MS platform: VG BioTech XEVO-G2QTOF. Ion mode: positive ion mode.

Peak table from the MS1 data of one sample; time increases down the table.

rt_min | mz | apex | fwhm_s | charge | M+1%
0.08 | 161.973 | 1.3e2 | 2 | - | -
0.09 | 113.966 | 3.9e2 | 3 | - | -
0.09 | 97.966 | 1.6e2 | 3 | - | -
0.09 | 130.012 | 1.4e2 | 3 | - | -
0.10 | 145.932 | 1.7e2 | 3 | - | -
0.10 | 186.982 | 1.4e2 | 7 | - | -
0.12 | 102.012 | 1.9e2 | 2 | - | -
0.13 | 96.958 | 1.4e2 | 2 | - | -
0.14 | 154.965 | 1.3e2 | 3 | - | -
0.14 | 156.964 | 2.1e2 | 2 | - | -
0.15 | 182.989 | 2.6e2 | 4 | - | -
0.15 | 145.951 | 1.6e2 | 2 | - | -
0.15 | 97.963 | 1.8e2 | 4 | - | -
0.16 | 157.999 | 2.3e2 | 4 | - | -
0.16 | 107.950 | 2.2e2 | 6 | - | -
0.16 | 169.982 | 1.2e2 | 4 | - | -
0.16 | 140.997 | 1.2e2 | 5 | - | -
0.16 | 106.994 | 1.2e2 | 3 | - | -
0.17 | 171.988 | 1.4e2 | 6 | - | -
0.19 | 143.957 | 2.7e2 | 5 | - | -
0.19 | 142.960 | 2.7e2 | 3 | - | -
0.19 | 184.984 | 2.2e2 | 6 | - | -
0.22 | 117.935 | 2.0e2 | 2 | - | -
0.22 | 159.966 | 3.4e2 | 8 | - | -
0.23 | 182.960 | 1.2e2 | 4 | - | -
0.24 | 130.010 | 1.6e2 | 2 | - | -
0.24 | 147.932 | 1.5e2 | 1 | - | -
0.25 | 145.930 | 3.0e2 | 7 | - | -
0.25 | 184.988 | 1.5e2 | 3 | - | -
0.28 | 142.963 | 1.5e2 | 4 | - | -
0.28 | 184.991 | 1.4e2 | 2 | - | -
0.28 | 163.939 | 3.3e2 | 2 | - | -
0.29 | 159.961 | 1.8e2 | 6 | - | -
0.29 | 171.994 | 1.5e2 | 7 | - | -
0.29 | 156.967 | 2.4e2 | 2 | - | -
0.30 | 159.970 | 2.2e2 | 4 | - | -
0.30 | 96.960 | 2.1e2 | 8 | - | -
0.30 | 113.959 | 2.1e2 | 3 | - | -
0.30 | 182.961 | 1.4e2 | 2 | - | -
0.31 | 223.067 | 1.4e2 | 2 | - | -
